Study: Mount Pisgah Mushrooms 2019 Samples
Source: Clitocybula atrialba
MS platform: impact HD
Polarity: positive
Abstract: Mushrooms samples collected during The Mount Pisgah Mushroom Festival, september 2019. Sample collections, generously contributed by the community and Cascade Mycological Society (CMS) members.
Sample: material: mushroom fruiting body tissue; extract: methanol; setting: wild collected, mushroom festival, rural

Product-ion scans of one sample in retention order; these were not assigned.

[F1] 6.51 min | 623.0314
623.031 : 100,
540.004 : 92,
558.012 : 33,
477.984 : 30,
393.962 : 16,
475.989 : 15,
415.966 : 13,
455.982 : 10,
413.970 : 9,
331.943 : 9

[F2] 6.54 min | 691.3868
191.159 : 100,
691.390 : 33,
499.190 : 23,
192.162 : 23,
689.498 : 23,
123.089 : 18,
481.186 : 15,
137.108 : 12,
463.167 : 12,
673.379 : 10

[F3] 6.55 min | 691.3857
191.159 : 100,
691.385 : 26,
192.162 : 18,
499.192 : 16,
481.179 : 15,
135.090 : 11,
189.143 : 10,
123.091 : 9,
137.106 : 9,
95.055 : 9

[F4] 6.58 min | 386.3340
105.041 : 100,
386.333 : 32,
122.069 : 18,
106.045 : 9,
148.051 : 5,
190.101 : 3

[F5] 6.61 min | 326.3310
326.331 : 100,
256.249 : 54,
257.252 : 10,
102.063 : 6,
88.044 : 4,
95.055 : 3,
116.079 : 2

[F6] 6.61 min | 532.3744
298.165 : 100,
532.373 : 99,
423.303 : 77,
424.310 : 29,
299.169 : 23,
425.319 : 7,
530.411 : 4,
426.323 : 4,
529.404 : 3,
427.334 : 3

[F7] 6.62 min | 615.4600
615.460 : 100,
335.208 : 44,
235.114 : 8,
336.211 : 6,
317.196 : 3,
337.213 : 3,
221.095 : 2,
597.450 : 2,
613.438 : 2,
613.324 : 2

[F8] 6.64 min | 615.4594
615.459 : 100,
335.209 : 18,
336.212 : 4,
221.098 : 3,
235.113 : 2,
317.198 : 2,
133.060 : 1,
597.448 : 1,
613.439 : 1,
89.029 : 1

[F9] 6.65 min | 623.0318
623.032 : 100,
620.411 : 82,
540.004 : 78,
620.912 : 68,
477.986 : 30,
621.417 : 26,
558.013 : 24,
455.982 : 15,
475.988 : 13,
393.963 : 13

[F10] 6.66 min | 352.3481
352.347 : 100,
170.131 : 16,
184.150 : 12,
156.114 : 12,
88.081 : 10,
212.183 : 8,
282.266 : 7,
114.062 : 6,
198.167 : 6,
97.034 : 5

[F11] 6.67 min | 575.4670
277.201 : 100,
93.039 : 73,
95.055 : 66,
109.072 : 45,
151.088 : 44,
161.110 : 43,
159.094 : 42,
135.091 : 40,
278.210 : 40,
263.221 : 39

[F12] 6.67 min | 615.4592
615.461 : 100,
335.208 : 30,
612.495 : 8,
613.495 : 6,
317.197 : 5,
336.209 : 5,
613.446 : 3,
137.031 : 3,
613.344 : 2,
122.069 : 2

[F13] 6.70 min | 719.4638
621.488 : 100,
599.501 : 72,
575.502 : 61,
622.490 : 61,
719.467 : 55,
577.515 : 46,
600.508 : 39,
120.939 : 38,
576.502 : 22,
717.444 : 20

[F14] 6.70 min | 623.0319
623.031 : 100,
540.001 : 76,
558.015 : 28,
477.985 : 26,
393.962 : 15,
475.992 : 13,
455.982 : 13,
413.973 : 12,
415.963 : 10,
331.942 : 6

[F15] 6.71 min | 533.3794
425.317 : 100,
531.387 : 69,
298.165 : 65,
531.440 : 65,
365.097 : 47,
363.163 : 41,
423.303 : 40,
133.062 : 30,
197.057 : 28,
88.080 : 28

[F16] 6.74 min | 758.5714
184.052 : 100,
599.502 : 24,
575.504 : 13,
615.536 : 10,
758.569 : 8,
600.504 : 7,
185.056 : 7,
576.505 : 6,
616.543 : 5,
337.263 : 4

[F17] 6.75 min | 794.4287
258.022 : 100,
450.219 : 98,
794.427 : 47,
602.237 : 35,
174.979 : 25,
451.224 : 24,
410.041 : 23,
184.052 : 15,
259.024 : 13,
603.241 : 11

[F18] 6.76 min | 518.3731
361.184 : 100,
417.249 : 44,
362.187 : 24,
305.117 : 24,
184.052 : 19,
473.312 : 18,
418.254 : 11,
474.318 : 8,
306.121 : 7,
104.078 : 5

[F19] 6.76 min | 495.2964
495.296 : 100,
337.261 : 13,
236.133 : 12,
300.074 : 10,
263.227 : 7,
154.986 : 5,
91.022 : 4,
98.953 : 4,
152.010 : 4,
123.015 : 4

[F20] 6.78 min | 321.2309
179.122 : 100,
321.230 : 25,
123.054 : 20,
265.166 : 15,
180.125 : 11,
109.037 : 8,
135.055 : 4,
124.056 : 4

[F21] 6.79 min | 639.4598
319.213 : 100,
343.213 : 48,
321.231 : 32,
357.191 : 29,
257.098 : 20,
320.216 : 19,
301.200 : 14,
344.221 : 13,
637.441 : 11,
322.235 : 8

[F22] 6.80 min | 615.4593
335.209 : 100,
615.459 : 58,
235.114 : 29,
336.212 : 19,
303.217 : 6

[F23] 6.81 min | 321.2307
179.122 : 100,
123.053 : 72,
265.165 : 65,
321.230 : 56,
135.055 : 11,
109.036 : 10,
266.167 : 9,
180.126 : 9,
137.071 : 7,
303.218 : 7

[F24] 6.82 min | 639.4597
319.212 : 100,
343.214 : 34,
321.231 : 28,
320.215 : 20,
301.202 : 16,
344.216 : 11,
322.234 : 5

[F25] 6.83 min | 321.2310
123.053 : 100,
179.122 : 81,
265.165 : 66,
321.231 : 56,
135.055 : 12,
109.036 : 12,
266.167 : 10,
124.057 : 8,
180.126 : 7,
137.072 : 6

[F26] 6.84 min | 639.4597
319.213 : 100,
343.215 : 37,
321.231 : 31,
320.215 : 24,
301.202 : 14,
344.217 : 11,
322.235 : 6,
302.206 : 3,
265.166 : 3

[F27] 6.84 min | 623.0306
623.030 : 100,
540.004 : 86,
477.984 : 33,
558.015 : 29,
475.988 : 17,
393.960 : 16,
541.007 : 13,
455.984 : 11,
413.970 : 10,
331.941 : 10

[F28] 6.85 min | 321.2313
179.122 : 100,
123.053 : 56,
321.232 : 36,
265.165 : 35,
109.036 : 11,
180.125 : 10,
135.057 : 8,
124.056 : 7,
303.217 : 6,
95.055 : 5

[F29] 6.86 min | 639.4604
319.213 : 100,
343.215 : 16,
320.218 : 15,
321.230 : 14,
344.216 : 4

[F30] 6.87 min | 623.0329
623.032 : 100,
540.004 : 95,
477.984 : 41,
558.016 : 25,
475.988 : 22,
393.961 : 17,
415.964 : 16,
455.980 : 15,
413.970 : 14,
541.008 : 10
